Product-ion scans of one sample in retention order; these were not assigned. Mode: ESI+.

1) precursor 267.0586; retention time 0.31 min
# over 40%
169.033, 267.061
# up to 10%
88.040, 110.070, 114.050, 114.066, 142.029, 146.960, 156.074, 164.084, 170.037, 177.992, 179.061, 198.122, 210.088, 222.071, 233.045, 244.967, 250.080, 251.010, 251.108, 261.002

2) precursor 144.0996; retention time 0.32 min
# over 40%
144.099
# 10 to 40%
98.094
# up to 10%
86.091, 98.060, 104.067, 134.045

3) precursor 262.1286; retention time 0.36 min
# over 40%
262.126
# 10 to 40%
85.024, 185.042
# up to 10%
83.078, 85.009, 135.047, 143.000, 145.048, 161.983, 175.967, 189.004, 191.024, 198.980, 200.116, 208.768, 214.022, 215.138, 216.032, 225.083, 235.011, 243.101, 246.093

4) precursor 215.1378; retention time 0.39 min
# over 40%
215.141
# 10 to 40%
116.068, 123.072, 131.926, 153.107, 170.908, 172.944, 176.939, 181.995, 186.068, 197.066
# up to 10%
136.063, 193.041

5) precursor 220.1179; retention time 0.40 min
# over 40%
220.120
# 10 to 40%
130.046
# up to 10%
118.079, 118.919, 120.064, 120.950, 120.963, 136.057, 141.089, 148.056, 154.937, 156.064, 158.079, 172.949, 174.020, 179.998, 190.960, 194.992, 201.035, 202.120, 204.083, 207.028

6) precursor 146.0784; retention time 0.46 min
# over 40%
86.055
# 10 to 40%
128.067, 146.079
# up to 10%
87.039, 87.059, 104.066, 119.012, 128.945, 129.011, 139.096

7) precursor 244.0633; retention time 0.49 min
# over 40%
181.072
# 10 to 40%
150.052, 168.063, 182.077, 244.063
# up to 10%
85.024, 86.093, 90.940, 114.047, 127.035, 132.064, 163.059, 164.064, 183.076, 225.033, 225.070, 226.057, 228.078, 228.988, 229.995

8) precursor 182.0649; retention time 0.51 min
# over 40%
182.066
# 10 to 40%
155.051, 159.972, 166.045
# up to 10%
106.943, 124.011, 126.024, 129.975, 137.041, 139.979, 140.054, 141.043, 165.035, 167.050, 172.948, 177.982

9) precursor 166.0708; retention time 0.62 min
# over 40%
166.069
# 10 to 40%
84.955, 120.078, 136.068, 149.042, 150.018
# up to 10%
105.020, 124.048, 136.935, 152.068

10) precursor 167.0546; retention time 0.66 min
# over 40%
167.055
# 10 to 40%
120.077
# up to 10%
84.953, 103.051, 110.032, 121.081, 131.046, 149.058

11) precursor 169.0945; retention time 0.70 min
# over 40%
169.096
# 10 to 40%
123.044, 158.959
# up to 10%
96.063, 112.003, 125.058, 141.099

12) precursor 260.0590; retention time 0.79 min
# over 40%
260.059
# 10 to 40%
181.074
# up to 10%
113.060, 142.936, 150.054, 160.959, 163.030, 163.072, 164.065, 164.917, 170.025, 172.941, 195.958, 197.951, 232.014, 233.912

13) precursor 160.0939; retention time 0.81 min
# over 40%
100.072
# 10 to 40%
128.949, 160.092
# up to 10%
90.941, 118.940, 135.009, 135.982, 153.956

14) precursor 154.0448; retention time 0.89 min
# over 40%
136.037
# 10 to 40%
154.047
# up to 10%
109.102, 113.959, 131.004, 137.033

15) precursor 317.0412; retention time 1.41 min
# over 40%
149.056
# 10 to 40%
128.985, 150.069, 275.000
# up to 10%
105.029, 196.965, 197.989, 211.939, 244.972, 256.988, 266.983, 270.043, 274.902, 315.003

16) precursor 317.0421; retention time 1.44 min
# over 40%
149.058
# 10 to 40%
167.105, 256.989
# up to 10%
86.088, 105.029, 136.928, 150.062, 151.066, 154.937, 190.963, 197.000, 232.971, 236.952, 270.919, 273.959, 288.980, 291.945, 299.022

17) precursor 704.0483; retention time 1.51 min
# over 40%
644.014
# 10 to 40%
645.010
# up to 10%
84.908, 182.075, 183.095, 339.087, 355.893, 394.057, 470.855, 490.919, 493.037, 518.794, 546.657, 550.753, 559.131, 581.905, 584.930, 598.854, 602.025, 645.123, 645.354

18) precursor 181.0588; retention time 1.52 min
# over 40%
135.053, 181.058
# 10 to 40%
141.963
# up to 10%
78.027, 84.955, 136.958, 138.907, 153.083, 157.973, 159.967, 160.174, 164.985

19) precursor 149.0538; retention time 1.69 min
# over 40%
149.057
# 10 to 40%
105.028, 140.960
# up to 10%
87.953, 130.090

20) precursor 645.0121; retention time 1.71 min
# over 40%
300.828, 336.858, 406.803, 416.807, 426.833, 464.792, 476.738, 492.746, 573.859, 598.727, 634.990, 645.020
# 10 to 40%
304.964, 444.753, 483.121, 587.760, 630.818

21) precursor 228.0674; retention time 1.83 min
# over 40%
228.068
# 10 to 40%
198.074
# up to 10%
116.071, 125.056, 167.068, 180.960, 181.064, 181.083, 181.948, 189.994, 204.927, 209.974, 216.067

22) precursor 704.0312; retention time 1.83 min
# over 40%
644.011
# 10 to 40%
645.004
# up to 10%
301.077, 339.687, 368.122, 388.859, 498.861, 505.794, 524.853, 540.777, 545.249, 556.747, 576.761, 577.853, 586.736, 588.769, 596.875, 602.693, 607.979, 643.931, 646.055, 672.744

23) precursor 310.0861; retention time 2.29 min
# over 40%
181.042
# 10 to 40%
130.047, 182.044, 310.087
# up to 10%
84.036, 85.042, 88.036, 138.021, 139.079, 146.063, 152.097, 166.021, 181.004, 183.038, 185.023, 232.042, 262.988, 265.001, 281.007, 285.028, 303.967, 304.935

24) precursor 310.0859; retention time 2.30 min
# over 40%
181.041
# 10 to 40%
130.048, 182.044, 310.087
# up to 10%
84.040, 88.033, 148.061, 166.020, 183.042, 199.026, 215.083, 285.033

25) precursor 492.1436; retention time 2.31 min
# over 40%
316.109, 492.146
# 10 to 40%
182.061, 317.113
# up to 10%
150.093, 151.098, 169.131, 215.044, 255.049, 311.083, 315.133, 318.113, 324.054, 361.147, 372.925, 374.986, 386.914, 413.131, 434.964, 451.277, 460.934, 489.066

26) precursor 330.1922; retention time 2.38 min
# over 40%
330.191
# 10 to 40%
136.074, 149.057, 151.098, 198.058, 253.106
# up to 10%
123.075, 133.060, 135.053, 149.083, 151.069, 152.109, 154.083, 208.972, 227.105, 270.087, 272.037, 287.900, 292.864, 297.075, 297.132, 312.142

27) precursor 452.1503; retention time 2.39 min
# over 40%
285.143, 300.165, 331.130, 452.150
# 10 to 40%
152.087, 286.144, 299.157, 301.167
# up to 10%
267.126, 270.151, 286.180, 298.094, 300.209, 302.152, 316.103, 330.025, 334.097, 372.125, 390.990, 431.973, 434.295, 449.922

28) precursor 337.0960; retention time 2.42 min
# over 40%
258.183
# up to 10%
160.078, 162.063, 199.113, 201.125, 209.115, 234.927, 236.966, 257.033, 257.992, 259.194, 260.191, 297.048, 322.099

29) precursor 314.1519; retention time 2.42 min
# over 40%
149.057
# 10 to 40%
150.063, 314.149
# up to 10%
105.026, 149.030, 177.029, 217.041, 219.120, 252.111, 252.898, 253.090, 255.033, 261.181, 268.163, 271.128, 282.025, 295.005, 296.094, 299.126, 299.156, 300.127, 312.137

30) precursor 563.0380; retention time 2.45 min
# over 40%
293.014
# 10 to 40%
294.012, 295.008
# up to 10%
211.091, 216.083, 230.111, 238.186, 251.142, 258.140, 289.091, 292.941, 311.025, 337.109, 339.113, 348.934, 441.092, 462.981, 487.939, 504.030, 507.051, 520.886, 524.442

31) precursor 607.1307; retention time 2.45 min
# over 40%
337.103
# 10 to 40%
293.017, 338.106
# up to 10%
151.098, 213.063, 271.029, 273.030, 335.151, 395.223, 404.105, 417.120, 418.930, 448.904, 451.073, 464.962, 468.923, 488.927, 504.869, 521.894, 531.988, 532.887, 548.963

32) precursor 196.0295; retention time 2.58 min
# over 40%
196.029
# 10 to 40%
163.047, 164.058
# up to 10%
116.958, 133.029, 134.959, 136.067, 148.063, 149.064, 152.980, 154.940, 159.018, 162.985, 165.063, 166.051, 170.977, 178.018, 179.025, 181.005, 181.096

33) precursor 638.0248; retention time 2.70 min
# over 40%
638.024
# 10 to 40%
232.093, 285.159, 313.153, 331.132, 575.178
# up to 10%
214.079, 300.162, 331.166, 378.106, 442.256, 442.780, 501.282, 507.990, 543.327, 571.841, 613.882, 626.358, 627.885, 629.328, 632.349, 632.712

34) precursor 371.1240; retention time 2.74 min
# over 40%
190.082, 221.030, 371.124
# 10 to 40%
204.024, 220.038, 353.112
# up to 10%
149.057, 159.114, 188.069, 194.115, 195.103, 206.069, 222.032, 223.042, 233.156, 292.035, 314.134, 317.996, 339.157, 348.013, 352.167, 369.160

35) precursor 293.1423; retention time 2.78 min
# over 40%
169.057, 171.103, 197.075, 203.068, 218.024, 219.106, 266.069, 273.965, 291.178
# 10 to 40%
123.008, 145.100, 151.043, 182.046, 182.114, 198.088, 232.892, 246.093, 250.046

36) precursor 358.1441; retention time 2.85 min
# over 40%
358.142
# 10 to 40%
285.142, 299.157, 300.160, 301.166
# up to 10%
79.054, 107.083, 120.081, 121.098, 142.945, 165.100, 229.959, 238.946, 268.329, 268.960, 270.340, 277.146, 282.080, 297.045, 299.726, 316.106, 356.287

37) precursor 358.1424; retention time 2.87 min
# over 40%
136.075, 169.980, 267.264, 284.134, 286.145, 299.162, 300.171, 301.158, 301.194
# 10 to 40%
199.092, 199.872, 221.114, 253.143, 257.002, 271.116, 282.159, 285.170, 292.007, 313.977, 342.134, 356.249, 356.271

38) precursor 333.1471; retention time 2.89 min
# over 40%
333.146
# 10 to 40%
150.089, 152.087, 182.061, 331.132
# up to 10%
120.079, 121.080, 149.057, 150.062, 151.092, 159.129, 165.089, 166.031, 168.100, 183.065, 191.106, 253.192, 283.128, 300.164, 301.163, 313.221, 331.229

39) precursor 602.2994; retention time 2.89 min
# over 40%
204.086
# 10 to 40%
133.097, 138.053, 144.064, 168.066, 169.068, 186.076, 222.099
# up to 10%
126.052, 131.081, 138.083, 141.094, 203.094, 205.093, 281.024, 283.244, 291.127, 313.215, 352.984, 462.996, 544.926, 602.307

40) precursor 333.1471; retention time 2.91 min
# over 40%
333.147
# 10 to 40%
150.089, 182.062, 331.133
# up to 10%
136.073, 149.060, 151.092, 152.086, 153.090, 167.041, 168.103, 183.062, 184.063, 187.118, 273.146, 282.127, 299.152, 300.119, 300.167, 301.082, 301.178, 331.207

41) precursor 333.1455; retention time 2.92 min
# over 40%
331.130, 333.145
# 10 to 40%
149.056, 152.088, 182.064
# up to 10%
150.058, 150.089, 151.096, 168.099, 180.046, 183.070, 184.059, 186.089, 258.130, 273.107, 283.119, 298.156, 300.125, 300.167, 313.219, 331.203, 331.225

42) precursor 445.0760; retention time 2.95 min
# over 40%
182.063
# 10 to 40%
183.064, 285.141, 300.164, 365.121
# up to 10%
115.030, 119.045, 136.070, 151.098, 152.099, 206.140, 235.162, 253.172, 255.135, 272.974, 331.119, 332.150, 383.702, 387.157, 404.148, 407.044, 422.481

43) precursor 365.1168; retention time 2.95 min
# over 40%
363.218
# 10 to 40%
107.082, 123.073, 163.111, 165.917, 182.046, 182.062, 195.149, 201.160, 219.081, 221.135, 223.030, 225.135, 226.134, 239.059, 259.142, 290.973, 295.208, 300.162, 307.152, 310.094, 329.078

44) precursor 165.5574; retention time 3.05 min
# over 40%
100.054, 101.068, 102.960, 103.026, 120.085, 124.059, 140.049, 142.048, 144.072, 145.083, 147.040, 149.104, 155.047, 156.047, 157.045, 158.086, 163.047

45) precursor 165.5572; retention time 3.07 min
# over 40%
124.058, 126.059, 127.051, 148.066, 155.049
# 10 to 40%
100.063, 101.982, 103.882, 120.978, 125.053, 125.982, 133.008, 134.035, 142.936, 147.076, 156.048, 156.961, 162.011

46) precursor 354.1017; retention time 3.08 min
# over 40%
274.144, 354.102
# 10 to 40%
189.053, 275.148
# up to 10%
84.078, 110.090, 123.045, 147.041, 161.056, 189.014, 190.055, 210.050, 245.119, 269.014, 272.131, 273.142, 274.835, 275.095, 281.180, 292.950, 294.142, 301.182

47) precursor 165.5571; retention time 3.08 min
# over 40%
100.051, 122.069, 123.044, 124.989, 125.985, 126.062, 143.995, 163.012

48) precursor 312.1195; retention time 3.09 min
# over 40%
310.202, 312.120
# 10 to 40%
85.023
# up to 10%
79.051, 86.027, 91.052, 130.047, 149.056, 149.094, 195.100, 213.011, 229.065, 230.062, 251.129, 271.095, 277.149, 277.206, 278.156, 284.111, 288.937, 309.719, 310.276

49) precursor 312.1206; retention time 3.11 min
# over 40%
310.202, 312.121
# 10 to 40%
85.023
# up to 10%
121.097, 125.072, 149.055, 157.046, 167.101, 174.003, 194.076, 207.097, 216.058, 229.058, 230.064, 236.999, 243.086, 251.131, 269.115, 276.139, 277.148, 299.094, 310.136

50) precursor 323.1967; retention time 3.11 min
# over 40%
323.197
# 10 to 40%
213.126
# up to 10%
75.093, 81.035, 131.088, 137.053, 144.989, 164.919, 199.115, 211.106, 212.992, 216.149, 222.904, 222.966, 227.142, 228.145, 236.998, 241.156, 250.084, 265.974, 287.216, 288.217

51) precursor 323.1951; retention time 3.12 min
# over 40%
323.197
# 10 to 40%
198.102, 213.127, 227.145
# up to 10%
75.095, 129.011, 145.092, 163.074, 166.092, 173.100, 175.038, 181.096, 215.141, 216.974, 245.110, 260.003, 264.949, 271.005, 280.904, 292.998, 321.163, 321.239

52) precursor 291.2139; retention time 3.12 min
# over 40%
201.054
# 10 to 40%
291.212
# up to 10%
76.999, 81.065, 94.030, 99.984, 101.035, 115.050, 123.115, 130.054, 159.040, 171.082, 173.060, 174.067, 197.050, 202.055, 202.152, 203.060, 244.132, 251.020, 267.965, 269.117

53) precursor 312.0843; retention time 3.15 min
# over 40%
310.204
# 10 to 40%
85.022, 149.057, 149.094, 251.128, 253.139
# up to 10%
79.048, 81.065, 122.099, 144.104, 151.111, 152.131, 192.845, 209.084, 222.856, 254.921, 264.071, 264.897, 280.096, 282.115, 310.005, 310.113

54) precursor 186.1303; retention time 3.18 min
# over 40%
163.113
# 10 to 40%
75.018, 145.104, 186.129
# up to 10%
79.016, 108.076, 127.103, 135.078, 139.074, 147.194, 162.997, 165.071, 176.994, 181.016, 181.121

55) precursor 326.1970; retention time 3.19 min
# over 40%
326.198
# 10 to 40%
165.090, 183.099, 267.123
# up to 10%
83.016, 85.022, 144.103, 164.082, 181.043, 184.102, 201.113, 213.124, 228.146, 240.907, 248.135, 255.966, 257.120, 268.130, 273.182, 294.121, 308.172, 318.165

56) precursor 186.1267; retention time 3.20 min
# over 40%
163.113
# 10 to 40%
84.954, 144.963
# up to 10%
75.022, 76.994, 83.082, 95.011, 123.078, 127.088, 129.066, 130.985, 144.984, 145.108, 161.942, 163.937, 172.101, 174.962, 181.009, 181.122, 181.141, 181.959

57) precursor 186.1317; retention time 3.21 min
# over 40%
145.101, 163.113
# 10 to 40%
124.123, 127.090, 186.129
# up to 10%
75.022, 79.017, 89.034, 105.925, 143.088, 144.923, 144.977, 156.992, 164.119, 170.970, 181.094, 181.128, 182.129

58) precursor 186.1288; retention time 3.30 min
# over 40%
163.113
# 10 to 40%
127.087, 145.102
# up to 10%
79.016, 95.013, 109.035, 143.084, 144.989, 152.055, 157.053, 161.970, 163.001, 163.942, 165.103, 165.187, 169.088, 176.056, 182.126, 186.127

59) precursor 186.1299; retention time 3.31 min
# over 40%
163.112
# 10 to 40%
145.101, 181.122
# up to 10%
75.028, 76.997, 83.078, 89.037, 103.066, 107.052, 127.091, 146.105, 155.043, 162.005, 164.117, 165.109, 166.078, 177.126, 182.130, 183.125

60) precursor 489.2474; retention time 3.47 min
# over 40%
489.250
# 10 to 40%
199.021, 313.217, 341.119, 350.103
# up to 10%
126.054, 164.920, 177.111, 217.041, 236.995, 249.040, 257.956, 275.218, 280.820, 308.867, 323.228, 355.218, 379.019, 385.013, 427.094, 446.988, 486.927

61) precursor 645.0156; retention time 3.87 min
# over 40%
158.946, 162.012, 164.917, 175.072, 249.043, 295.978, 302.091, 322.868, 333.165, 372.292, 428.039, 440.852, 468.019, 495.546, 501.029, 525.218, 529.332, 538.892, 551.396, 558.849, 579.849, 645.010

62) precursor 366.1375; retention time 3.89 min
# over 40%
111.109, 146.006, 169.987, 218.906, 260.154, 264.272, 305.258, 325.027, 326.904, 342.936, 364.232

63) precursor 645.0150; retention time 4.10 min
# over 40%
645.013
# 10 to 40%
142.022, 179.001, 339.106, 379.033, 411.818, 423.954, 444.823, 495.125, 525.859, 529.062, 543.456, 562.918, 567.020, 580.741, 627.036

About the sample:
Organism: Homo sapiens
Instrument: maXis
Clinical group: healthy
Material: urine
Study: DrugMetabolism
